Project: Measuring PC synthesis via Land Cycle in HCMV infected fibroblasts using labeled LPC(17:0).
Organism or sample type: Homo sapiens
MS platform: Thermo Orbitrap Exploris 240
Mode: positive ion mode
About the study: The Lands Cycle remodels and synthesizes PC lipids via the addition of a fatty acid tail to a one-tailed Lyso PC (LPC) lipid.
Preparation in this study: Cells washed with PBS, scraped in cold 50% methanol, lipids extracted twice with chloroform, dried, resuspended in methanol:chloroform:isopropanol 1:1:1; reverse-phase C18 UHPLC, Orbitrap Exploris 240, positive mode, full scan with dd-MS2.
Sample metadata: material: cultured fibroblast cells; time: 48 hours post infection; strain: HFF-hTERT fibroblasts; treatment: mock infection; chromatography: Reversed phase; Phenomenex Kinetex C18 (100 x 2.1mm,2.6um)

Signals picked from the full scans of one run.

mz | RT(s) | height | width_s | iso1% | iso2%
732.5488 | 352 | 8.4e4 | 6 | 47 | -
366.7771 | 352 | 7.6e4 | 6 | - | -
736.5492 | 353 | 2.6e5 | 6 | - | -
500.4055 | 353 | 1.7e5 | 4 | 63 | -
584.9422 | 353 | 7.5e4 | 4 | 101 | -
999.8028 | 354 | 2.4e5 | 5 | 61 | 23
1169.7148 | 355 | 2.3e5 | 6 | 75 | 37
562.9291 | 355 | 1.6e5 | 4 | - | -
1191.6968 | 355 | 1.3e5 | 4 | 76 | -
326.3417 | 355 | 7.2e4 | 4 | - | -
464.3733 | 356 | 7.4e5 | 4 | 34 | -
798.5885 | 356 | 6.0e5 | 3 | 57 | -
435.3218 | 356 | 5.9e5 | 4 | 33 | -
429.2402 | 356 | 3.0e5 | 4 | 31 | -
261.1485 | 356 | 2.8e5 | 4 | 16 | -
746.5332 | 356 | 2.4e5 | 34 | - | -
722.5330 | 356 | 2.1e5 | 6 | 47 | -
490.3891 | 356 | 1.8e5 | 6 | 29 | -
529.4263 | 356 | 1.6e5 | 4 | 54 | -
554.4151 | 356 | 1.3e5 | 3 | 53 | -
537.9394 | 356 | 1.3e5 | 4 | 76 | -
737.5523 | 356 | 1.2e5 | 8 | 49 | -
377.2153 | 356 | 1.2e5 | 14 | - | -
758.5331 | 356 | 1.2e5 | 14 | 64 | -
436.3422 | 356 | 1.2e5 | 6 | - | -
636.4600 | 356 | 8.7e4 | 4 | - | -
750.6003 | 356 | 7.9e4 | 7 | 75 | -
818.5902 | 356 | 7.2e4 | 9 | 60 | -
840.5692 | 356 | 7.0e4 | 4 | - | -
481.2537 | 356 | 6.9e4 | 6 | - | -
422.3264 | 356 | 6.4e4 | 9 | - | -
395.7978 | 356 | 6.4e4 | 4 | - | -
1107.8254 | 356 | 6.2e4 | 3 | - | -
758.5697 | 356 | 5.4e4 | 12 | - | -
768.5161 | 356 | 5.3e4 | 9 | - | -
475.2366 | 356 | 5.3e4 | 7 | - | -
259.1903 | 356 | 3.7e5 | 5 | 21 | -
458.4204 | 356 | 3.1e5 | 4 | 31 | -
430.3892 | 356 | 2.6e5 | 4 | 24 | -
737.6249 | 356 | 2.2e5 | 4 | 32 | -
783.5738 | 356 | 1.7e5 | 4 | 66 | -
1057.8452 | 356 | 1.4e5 | 4 | 79 | -
366.8257 | 356 | 1.2e5 | 9 | - | -
444.4046 | 356 | 9.1e4 | 4 | - | -
693.5542 | 356 | 7.2e4 | 5 | - | -
266.2843 | 356 | 5.6e4 | 9 | - | -
804.5742 | 356 | 5.5e4 | 19 | - | -
420.2188 | 356 | 5.3e4 | 11 | - | -
1356.8004 | 357 | 1.9e5 | 4 | 75 | -
720.5179 | 357 | 1.5e5 | 6 | 51 | -
388.3422 | 357 | 1.4e5 | 4 | - | -
700.8854 | 357 | 1.1e5 | 3 | 68 | -
742.5007 | 357 | 6.7e4 | 4 | - | -
711.8757 | 357 | 6.5e4 | 4 | 80 | -
365.3025 | 357 | 5.7e4 | 4 | - | -
393.2981 | 358 | 4.4e5 | 3 | 26 | -
401.3415 | 358 | 3.6e5 | 5 | 36 | -
1378.7813 | 358 | 1.4e5 | 4 | 82 | -
532.4026 | 358 | 1.3e5 | 4 | 58 | -
383.3310 | 358 | 1.3e5 | 4 | - | -
784.5475 | 358 | 1.1e5 | 9 | - | -
1373.8262 | 358 | 9.8e4 | 4 | - | -
814.6038 | 358 | 9.7e4 | 4 | 72 | -
502.4618 | 358 | 9.2e4 | 5 | - | -
241.1798 | 358 | 8.9e4 | 5 | - | -
414.4307 | 358 | 8.5e4 | 6 | - | -
757.5960 | 358 | 7.9e4 | 4 | - | -
558.4471 | 358 | 7.1e4 | 4 | - | -
819.5593 | 358 | 6.2e4 | 4 | - | -
384.3344 | 358 | 5.7e4 | 5 | - | -
367.3184 | 358 | 6.4e5 | 4 | 23 | -
345.3363 | 358 | 2.9e5 | 4 | 26 | -
571.3969 | 358 | 2.9e5 | 5 | 38 | -
540.9156 | 358 | 1.9e5 | 3 | 46 | -
776.2325 | 358 | 1.8e5 | 4 | 54 | 46
366.3241 | 358 | 1.5e5 | 16 | - | -
1063.7988 | 358 | 1.1e5 | 3 | 84 | -
796.5438 | 358 | 1.0e5 | 6 | 68 | -
747.5367 | 358 | 9.8e4 | 22 | - | -
490.2281 | 358 | 7.0e4 | 21 | - | -
399.3256 | 358 | 6.7e4 | 3 | - | -
418.3681 | 358 | 6.1e4 | 6 | - | -
564.4023 | 358 | 5.6e4 | 5 | - | -
716.5284 | 358 | 5.6e4 | 4 | - | -
795.6669 | 359 | 4.9e5 | 5 | 44 | 20
566.4416 | 359 | 1.4e5 | 4 | - | -
369.3516 | 359 | 1.0e5 | 4 | - | -
642.2104 | 359 | 8.4e4 | 7 | 42 | -
760.6096 | 359 | 7.7e4 | 5 | 53 | -
778.6401 | 359 | 6.8e4 | 4 | - | -
350.3418 | 359 | 1.7e5 | 4 | - | -
781.6113 | 359 | 1.5e5 | 13 | 56 | -
599.3453 | 359 | 1.2e5 | 4 | 66 | -
674.4759 | 359 | 1.2e5 | 13 | 46 | -
566.9604 | 359 | 9.2e4 | 7 | 98 | -
1179.7210 | 359 | 8.0e4 | 9 | - | -
1197.6834 | 360 | 2.7e5 | 4 | 64 | 27
789.5831 | 360 | 1.3e5 | 17 | - | -
1191.6654 | 360 | 1.0e5 | 4 | 72 | -
731.6410 | 360 | 8.5e4 | 13 | - | -
1201.6973 | 360 | 7.8e4 | 4 | 89 | -
992.7384 | 360 | 6.2e4 | 4 | - | -
365.3171 | 360 | 6.1e4 | 16 | - | -
494.4566 | 360 | 5.8e4 | 9 | - | -
1219.7104 | 360 | 5.6e4 | 4 | - | -
1019.7707 | 361 | 1.8e5 | 4 | - | -
752.5154 | 361 | 1.7e5 | 4 | 39 | -
510.3895 | 361 | 1.6e5 | 4 | 69 | -
647.5122 | 361 | 1.0e5 | 5 | 45 | -
518.9024 | 361 | 8.0e4 | 3 | 60 | -
596.4839 | 361 | 6.6e4 | 4 | - | -
474.3789 | 361 | 5.3e4 | 23 | - | -
540.4259 | 362 | 1.2e5 | 5 | - | -
393.3337 | 362 | 6.8e4 | 4 | - | -
750.5639 | 363 | 3.4e5 | 13 | 40 | -
606.4493 | 363 | 2.0e5 | 8 | 37 | -
662.4756 | 363 | 1.3e5 | 12 | 52 | -
996.6457 | 363 | 1.2e5 | 4 | 60 | -
429.0886 | 363 | 1.1e5 | 7 | - | -
405.3000 | 363 | 9.6e4 | 14 | - | -
590.4332 | 363 | 9.5e4 | 10 | - | -
625.0026 | 363 | 7.6e4 | 4 | - | -
1018.6276 | 363 | 7.0e4 | 4 | 67 | -
454.3738 | 363 | 5.5e4 | 13 | - | -
409.3289 | 363 | 4.7e5 | 4 | 26 | -
369.3362 | 363 | 2.4e5 | 4 | 26 | -
387.3471 | 363 | 2.2e5 | 4 | 24 | -
884.5433 | 363 | 7.8e4 | 8 | - | -
254.2842 | 363 | 6.3e4 | 12 | - | -
967.6328 | 364 | 1.7e5 | 5 | 57 | -
962.6771 | 364 | 1.4e5 | 5 | 62 | -
321.3152 | 364 | 5.0e5 | 5 | 23 | -
675.6763 | 364 | 4.0e5 | 4 | 49 | -
975.7453 | 364 | 2.9e5 | 4 | 54 | 24
303.3046 | 364 | 2.5e5 | 4 | - | -
429.3727 | 364 | 1.8e5 | 4 | - | -
708.4893 | 364 | 1.7e5 | 4 | 45 | -
488.3766 | 364 | 1.3e5 | 4 | 60 | -
459.2006 | 364 | 1.3e5 | 6 | - | -
391.2133 | 364 | 1.2e5 | 6 | - | -
383.2834 | 364 | 1.2e5 | 6 | - | -
329.2428 | 364 | 9.7e4 | 4 | - | -
527.1880 | 364 | 6.1e4 | 4 | - | -
911.7504 | 365 | 7.1e5 | 6 | 53 | 16
760.5488 | 365 | 2.5e5 | 24 | 50 | -
772.5490 | 365 | 2.1e5 | 21 | - | -
1156.7378 | 365 | 1.9e5 | 4 | 56 | -
764.5760 | 365 | 1.7e5 | 16 | 71 | -
1178.7202 | 365 | 1.5e5 | 4 | - | -
425.4463 | 365 | 1.2e5 | 8 | - | -
323.2257 | 365 | 1.1e5 | 5 | - | -
756.5159 | 365 | 8.7e4 | 13 | - | -
282.2791 | 365 | 8.0e4 | 7 | - | -
792.5727 | 365 | 5.3e4 | 20 | - | -
397.4154 | 366 | 1.0e5 | 6 | - | -
496.4357 | 366 | 8.2e4 | 4 | - | -
744.5170 | 366 | 7.9e4 | 9 | - | -
878.7806 | 366 | 6.0e4 | 7 | - | -
268.2635 | 366 | 5.7e4 | 6 | - | -
885.5477 | 366 | 5.2e4 | 6 | - | -
650.4756 | 366 | 4.6e5 | 8 | 34 | -
673.5280 | 366 | 2.4e5 | 6 | 45 | -
616.4630 | 366 | 2.0e5 | 6 | 36 | -
385.3468 | 366 | 1.6e5 | 5 | - | -
296.2948 | 366 | 1.0e5 | 8 | - | -
815.5979 | 366 | 5.2e4 | 20 | - | -
769.6113 | 366 | 5.1e4 | 7 | - | -
600.5198 | 367 | 6.5e5 | 6 | 41 | 12
399.1779 | 367 | 4.5e5 | 126 | - | -
614.5355 | 367 | 4.5e5 | 8 | 47 | 10
425.3391 | 367 | 1.7e5 | 5 | 42 | -
585.4838 | 367 | 1.5e5 | 6 | - | -
523.2996 | 367 | 1.2e5 | 5 | - | -
798.5633 | 367 | 1.2e5 | 15 | - | -
490.3163 | 367 | 1.2e5 | 16 | - | -
770.5319 | 367 | 1.1e5 | 6 | - | -
812.5782 | 367 | 8.8e4 | 7 | 42 | -
552.4986 | 367 | 7.5e4 | 15 | - | -
829.4989 | 367 | 7.4e4 | 5 | - | -
386.3501 | 367 | 7.0e4 | 5 | - | -
742.5021 | 367 | 6.3e4 | 3 | - | -
531.4617 | 367 | 6.2e4 | 18 | - | -
526.4829 | 367 | 6.2e4 | 7 | - | -
953.7054 | 367 | 6.0e4 | 6 | - | -
503.3563 | 367 | 5.1e4 | 4 | - | -
931.7193 | 368 | 6.1e5 | 4 | 53 | 15
969.7920 | 368 | 3.6e5 | 5 | 60 | 21
485.3998 | 368 | 1.8e5 | 6 | 56 | -
795.6271 | 368 | 1.8e5 | 11 | 55 | -
786.5643 | 368 | 1.6e5 | 21 | 55 | -
773.5525 | 368 | 1.1e5 | 20 | - | -
288.9220 | 368 | 1.0e5 | 29 | - | -
817.5475 | 368 | 9.3e4 | 3 | 56 | -
640.5514 | 368 | 9.2e4 | 6 | - | -
1022.6616 | 368 | 8.3e4 | 4 | 66 | -
367.3352 | 368 | 7.8e4 | 9 | - | -
664.4611 | 368 | 6.9e4 | 5 | - | -
620.9710 | 368 | 6.3e4 | 4 | - | -
782.5320 | 368 | 6.2e4 | 15 | - | -
790.5954 | 368 | 6.2e5 | 8 | 57 | 19
